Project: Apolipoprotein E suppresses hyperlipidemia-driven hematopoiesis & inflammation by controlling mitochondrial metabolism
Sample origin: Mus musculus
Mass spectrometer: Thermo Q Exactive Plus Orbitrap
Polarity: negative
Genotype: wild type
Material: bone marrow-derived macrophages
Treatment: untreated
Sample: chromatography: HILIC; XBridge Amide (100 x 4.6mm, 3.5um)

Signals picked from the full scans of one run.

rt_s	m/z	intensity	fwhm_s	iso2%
184	385.2971	2.7e5	11	-
184	375.3126	2.7e5	7	-
184	416.0230	2.7e5	25	-
184	399.2767	2.6e5	13	-
184	401.2924	2.6e5	13	-
184	297.2076	2.5e5	13	-
184	391.2626	2.5e5	7	-
184	363.1493	2.4e5	8	-
184	365.2476	2.4e5	7	-
184	434.2423	2.4e5	8	-
184	101.0608	1.7e5	11	-
184	353.3435	1.6e5	10	-
184	409.2616	1.6e5	10	-
185	172.9918	1.3e6	11	-
185	183.0052	1.0e6	10	-
185	132.9005	9.8e5	10	-
185	137.8921	6.4e5	13	-
185	211.0616	5.8e5	10	-
185	359.2965	5.7e5	8	-
185	228.0188	5.5e5	11	-
185	339.3277	5.1e5	8	-
185	387.2766	4.2e5	16	-
185	194.0827	4.1e5	8	-
185	351.1250	2.9e5	7	-
185	387.3129	2.7e5	15	-
185	210.9322	1.7e5	15	-
187	291.1453	1.2e6	11	-
187	283.0802	9.8e5	8	-
187	297.2803	9.6e5	13	-
187	214.0514	9.5e5	8	-
187	162.9828	8.2e5	10	-
187	355.2652	7.2e5	10	-
187	269.1763	7.1e5	11	-
187	357.2810	6.7e5	8	-
187	281.1435	6.0e5	13	-
187	195.0701	5.6e5	10	-
187	389.1981	4.2e5	8	-
187	265.1119	4.2e5	15	-
187	349.1452	3.9e5	15	-
187	248.0204	3.9e5	10	-
187	373.2607	3.8e5	20	-
187	371.2448	3.6e5	20	-
187	341.1803	3.4e5	11	-
187	263.1328	2.8e5	8	-
187	286.1300	2.4e5	10	-
187	337.3118	2.4e5	7	-
187	429.2871	2.1e5	7	-
187	273.0985	1.6e5	10	-
189	307.2647	1.1e6	8	-
189	343.2134	9.5e5	16	-
189	385.1791	8.4e5	10	-
189	392.1833	8.4e5	10	-
189	376.1886	6.7e5	10	-
189	370.1785	5.9e5	7	-
189	200.0125	5.7e5	8	-
189	344.2449	5.1e5	7	-
189	214.0031	4.3e5	11	-
189	259.1118	4.2e5	8	-
189	155.0272	4.2e5	7	-
189	223.1344	3.5e5	18	-
189	315.0645	3.5e5	7	-
189	319.2415	3.5e5	8	-
189	359.2813	3.4e5	8	-
189	385.2604	3.2e5	21	-
189	308.1720	3.1e5	11	-
189	179.0718	3.1e5	13	-
189	357.2293	2.8e5	26	-
189	253.0756	2.8e5	7	-
189	311.1175	2.8e5	8	-
189	281.1764	2.6e5	10	-
189	373.2968	2.4e5	11	-
189	530.2514	2.2e5	15	-
189	237.1500	2.1e5	7	-
189	91.0304	2.0e5	59	-
189	369.2297	1.9e5	15	-
190	315.1818	1.3e6	13	-
190	448.1752	1.0e6	10	-
190	447.1354	8.9e5	8	-
190	193.0146	8.6e5	10	-
190	355.1681	7.1e5	8	-
190	329.1983	7.0e5	15	-
190	407.1410	6.9e5	8	-
190	295.2649	6.6e5	8	-
190	284.2553	6.5e5	7	-
190	257.1035	6.1e5	26	-
190	377.2372	6.1e5	10	-
190	181.0544	5.6e5	13	-
190	390.2696	4.6e5	7	-
190	208.9350	4.5e5	18	-
190	293.1071	3.8e5	15	-
190	70.8178	3.7e5	8	-
190	418.1995	2.9e5	7	-
190	431.3027	2.9e5	23	-
190	325.2025	2.5e5	15	-
190	489.2715	2.1e5	15	-
192	643.3290	1.1e6	8	-
192	341.2706	1.1e6	13	-
192	282.1352	1.0e6	8	-
192	301.2173	1.0e6	10	-
192	444.1630	8.9e5	8	-
192	243.1604	7.8e5	15	-
192	193.0873	7.3e5	18	-
192	311.1507	7.3e5	15	-
192	207.1030	6.3e5	10	-
192	630.4885	6.3e5	8	-
192	321.1324	6.2e5	10	-
192	316.2136	5.7e5	7	-
192	236.0967	5.7e5	8	-
192	289.1030	4.9e5	11	-
192	205.1602	4.8e5	11	-
192	167.1445	4.5e5	13	-
192	263.1690	4.2e5	8	-
192	359.2448	4.1e5	15	-
192	327.1641	3.4e5	8	-
192	282.2816	3.2e5	10	-
192	343.2499	3.1e5	34	-
192	385.2243	3.0e5	20	-
192	443.2666	2.8e5	15	-
192	413.2214	2.8e5	16	-
192	152.0356	2.6e5	7	-
192	239.8978	2.5e5	8	-
192	359.1720	2.4e5	15	-
192	371.2813	2.1e5	30	-
192	375.2758	2.0e5	16	-
192	487.2925	1.9e5	10	-
194	277.2177	1.3e6	10	-
194	171.1030	1.2e6	8	-
194	299.2020	1.0e6	8	-
194	419.2298	9.5e5	11	-
194	256.0810	8.6e5	7	-
194	357.1500	8.0e5	13	-
194	313.1663	8.0e5	15	-
194	477.2715	6.9e5	11	-
194	63.8097	6.8e5	8	-
194	505.1358	6.5e5	8	-
194	747.5224	5.9e5	10	-
194	369.3022	5.9e5	13	-
194	251.0962	5.2e5	11	-
194	337.1065	5.1e5	10	-
194	327.1816	5.1e5	31	-
194	225.1137	4.9e5	15	-
194	341.1978	4.6e5	25	-
194	303.1606	4.2e5	15	-
194	228.0518	4.0e5	8	-
194	325.2755	4.0e5	20	-
194	635.3428	3.9e5	7	-
194	167.0386	3.9e5	13	-
194	445.2430	3.8e5	8	-
194	339.2550	3.8e5	18	-
194	475.2558	3.7e5	13	-
194	417.2141	3.6e5	13	-
194	139.0403	3.6e5	13	-
194	207.1394	3.1e5	11	-
194	311.1869	3.0e5	25	-
194	401.2556	2.8e5	18	-
194	459.2612	2.8e5	15	-
194	383.3177	2.8e5	15	-
194	403.2714	2.6e5	18	-
194	363.2526	2.5e5	8	-
194	60.2875	2.3e5	8	-
194	461.2407	2.3e5	13	-
194	435.2249	2.2e5	21	-
195	345.2290	9.1e5	16	-
195	301.1662	8.9e5	26	-
195	281.1084	8.4e5	8	-
195	254.3887	7.7e5	7	-
195	311.2598	5.8e5	8	-
195	345.1929	5.8e5	18	-
195	254.8073	5.6e5	7	-
195	331.2134	5.5e5	21	-
195	235.0651	5.1e5	13	-
195	357.1928	4.9e5	15	-
195	327.2545	4.7e5	21	-
195	515.2866	3.4e5	8	-
195	415.2351	3.3e5	13	-
195	323.1498	3.3e5	21	-
195	339.1826	3.0e5	25	-
195	387.2398	2.9e5	21	-
195	355.2864	2.9e5	13	-
195	279.0913	2.7e5	13	-
195	371.2087	2.7e5	21	-
195	237.0807	2.7e5	16	-
195	389.2555	2.4e5	23	-
195	369.1558	2.4e5	20	-
195	511.2919	2.3e5	7	-
197	271.0826	1.2e6	10	-
197	225.0625	1.2e6	10	-
197	239.2020	8.0e5	13	-
197	251.2020	7.5e5	10	-
197	497.2758	6.2e5	8	-
197	301.2391	5.6e5	8	-
197	403.2350	4.8e5	16	-
197	461.2762	4.7e5	18	-
197	373.2242	3.6e5	15	-
197	295.0861	2.0e5	28	-
198	249.1863	1.0e6	7	-
198	359.2084	8.8e5	15	-
198	253.1451	8.0e5	23	-
198	313.2390	7.7e5	16	-
198	299.2233	7.6e5	18	-
198	329.1613	7.3e5	20	-
198	287.2232	6.5e5	10	-
198	299.1505	6.2e5	58	-
198	315.1457	5.0e5	20	-
198	323.1899	4.7e5	8	-
198	364.1523	4.2e5	8	-
198	291.1972	3.9e5	7	-
198	168.0306	3.9e5	7	-
198	431.2299	3.1e5	20	-
198	327.1460	3.0e5	25	-
198	511.2550	2.9e5	7	-
198	305.1762	2.2e5	8	-
198	475.2923	2.2e5	13	-
198	358.1537	2.1e5	10	-
198	351.1128	1.6e5	12	-
200	144.0457	1.4e6	10	-
200	162.9032	1.3e6	13	-
200	285.1348	1.1e6	46	-
200	164.9002	9.2e5	13	-
200	303.1819	6.2e5	28	-
200	206.1554	4.5e5	8	-
200	375.2036	4.2e5	26	-
200	281.1553	4.0e5	8	-
200	125.0974	3.8e5	12	-
200	357.2658	3.2e5	16	-
200	347.2601	2.7e5	7	-
200	305.2338	2.4e5	12	-
200	401.2195	2.3e5	20	-
200	369.2657	1.8e5	10	-
200	217.0120	1.6e5	26	-
202	225.1863	1.4e6	12	-
202	135.0454	1.2e6	15	-
202	291.1605	9.4e5	10	-
202	387.1941	6.7e5	7	-
202	303.1455	5.3e5	41	-
202	301.1299	5.0e5	30	-
202	273.2074	4.8e5	12	-
202	223.0650	4.6e5	13	-
202	136.0168	3.5e5	7	-
202	355.2502	3.5e5	18	-
202	295.1901	3.1e5	8	-
202	269.1318	3.0e5	10	-
202	313.2755	2.9e5	16	-
202	313.1299	2.7e5	31	-
202	345.2445	2.5e5	8	-
202	149.9948	2.4e5	28	-
202	237.1863	2.2e5	12	-
202	221.1544	2.1e5	7	-
202	286.2107	2.0e5	10	-
202	317.1767	1.9e5	7	-
202	277.2027	1.8e5	15	-
202	195.1031	1.8e5	12	-
202	153.0923	1.6e5	18	-
202	257.1541	1.4e5	12	-
203	235.1707	1.0e6	8	-
203	279.1606	6.5e5	7	-
203	327.2911	4.8e5	12	-
203	367.2347	4.8e5	7	-
203	223.1707	3.9e5	16	-
203	405.2505	3.9e5	16	-
203	137.0610	3.6e5	13	-
203	156.0669	3.5e5	10	-
203	267.1394	3.4e5	7	-
203	417.1568	2.9e5	16	-
203	251.1330	2.9e5	15	-
203	153.0230	2.7e5	10	-
203	95.0504	2.6e5	12	-
203	71.0140	2.4e5	56	-
203	379.1987	2.2e5	13	-
203	343.2287	2.1e5	10	-
203	247.1379	2.0e5	8	-
203	323.2233	2.0e5	13	-
203	289.2023	2.0e5	15	-
203	97.0659	1.9e5	12	-
203	118.9697	1.7e5	12	-
203	234.9762	1.6e5	16	-
203	317.2126	1.6e5	13	-
205	113.0610	1.1e6	15	-
205	259.1917	9.6e5	10	-
205	297.1476	7.1e5	7	-
205	347.2084	6.9e5	16	-
205	281.1749	6.3e5	12	-
205	253.1813	6.3e5	12	-
205	99.0452	5.5e5	21	-
205	367.1903	4.0e5	10	-
205	446.0740	3.6e5	7	-
205	139.0767	3.2e5	20	-
205	530.2509	3.1e5	7	-
205	341.2343	3.1e5	18	-
205	319.2284	3.1e5	18	-
205	281.1035	2.9e5	10	-
205	178.8809	2.4e5	12	-
205	242.0134	2.4e5	7	-
205	362.7151	2.4e5	7	-
205	127.0403	2.3e5	18	-
205	325.2391	2.2e5	23	-
205	228.1327	2.0e5	18	-
205	272.1951	1.9e5	15	-
205	319.1560	1.4e5	26	-
207	211.1707	1.3e6	12	-
207	328.2322	1.3e6	8	-
207	305.1611	1.1e6	12	-
207	146.9086	7.4e5	8	-
207	233.1550	6.9e5	10	-
207	249.0325	6.2e5	7	-
207	221.1221	5.5e5	10	-
207	251.0599	4.0e5	10	-
207	433.3332	3.5e5	7	-
207	148.9069	3.5e5	7	-
207	305.1892	2.3e5	12	-
207	158.0097	2.2e5	16	-
207	116.0355	2.0e5	18	-
207	457.3180	1.7e5	7	-
207	263.1866	1.6e5	13	-
207	136.9914	1.4e5	18	-
208	363.2033	1.2e6	12	32
208	309.1924	6.9e5	8	-
208	317.1613	5.4e5	16	-
208	247.1191	4.5e5	28	-
208	196.0111	3.9e5	7	-
208	283.1325	3.7e5	12	-
208	339.1455	2.9e5	21	-
208	293.2127	2.8e5	10	-
208	158.0461	2.7e5	7	-
208	165.0196	2.6e5	18	-
208	237.0441	2.4e5	20	-
208	209.0493	2.1e5	15	-
208	60.0179	1.9e5	25	-
208	260.1224	1.3e5	12	-
208	103.0401	1.2e5	8	-
210	317.1976	1.0e6	15	-
210	571.1677	7.5e5	7	-
210	421.2455	6.5e5	15	-
210	287.1060	6.0e5	7	-
210	286.1664	5.6e5	8	-
210	315.1607	5.3e5	15	-
210	305.1976	4.8e5	13	-
210	377.2193	4.3e5	16	-
210	327.2184	4.3e5	18	-
210	361.2241	4.1e5	41	-
210	273.1497	3.9e5	7	-
210	309.2076	3.6e5	10	-
210	363.2399	3.1e5	21	-
210	477.1774	2.5e5	18	-
210	256.1558	2.3e5	10	-
210	479.2870	2.2e5	13	-
210	435.2604	2.2e5	20	-
210	332.2083	1.9e5	8	-
210	393.2145	1.5e5	12	-
210	207.1394	1.5e5	13	-
210	505.2661	1.4e5	18	-
210	281.2124	1.4e5	10	-
210	397.2243	1.4e5	10	-
212	313.2025	4.6e5	26	-
212	209.1551	3.8e5	31	-
212	297.1147	3.3e5	13	-
212	137.9869	2.6e5	10	-
212	375.2397	1.8e5	16	-
212	394.1628	1.7e5	13	-
212	213.0231	1.6e5	7	-
212	489.2715	1.4e5	20	-
213	241.0721	3.2e5	11	-
213	230.0673	1.6e5	8	-
213	353.2337	1.5e5	11	-
213	260.1588	1.4e5	10	-
215	852.6206	8.9e5	8	-
215	313.1812	3.9e5	7	-
215	295.1344	3.5e5	13	-
215	824.5869	3.4e5	8	-
215	864.5839	3.3e5	7	-
215	207.0124	3.2e5	7	-
215	250.0758	2.6e5	7	-
215	307.2048	2.2e5	11	-
215	114.9365	1.8e5	16	-
215	892.6150	1.5e5	7	-
215	300.1905	1.3e5	10	-
215	339.2184	1.3e5	16	-
217	840.5849	1.2e6	8	26
217	826.6024	1.1e6	8	-
217	866.5997	1.0e6	8	-
217	868.6148	9.5e5	8	-
217	311.2233	8.2e5	18	-
217	772.5357	7.0e5	7	-
217	283.1192	6.5e5	8	-
217	774.5508	6.4e5	7	-
217	181.9922	6.1e5	10	-
217	776.5651	4.6e5	7	-
217	297.1351	3.6e5	49	-
217	193.0641	3.1e5	8	-
217	463.1664	3.0e5	7	-
217	141.0924	3.0e5	20	-
217	287.1141	2.9e5	35	-
217	205.1237	2.8e5	11	-
217	185.0282	2.7e5	8	-
217	369.2292	1.5e5	20	-
217	305.1399	1.3e5	8	-
217	353.1984	9.8e4	8	-
218	750.5506	1.2e6	8	-
218	746.5177	1.1e6	8	-
218	280.0944	1.0e6	8	-
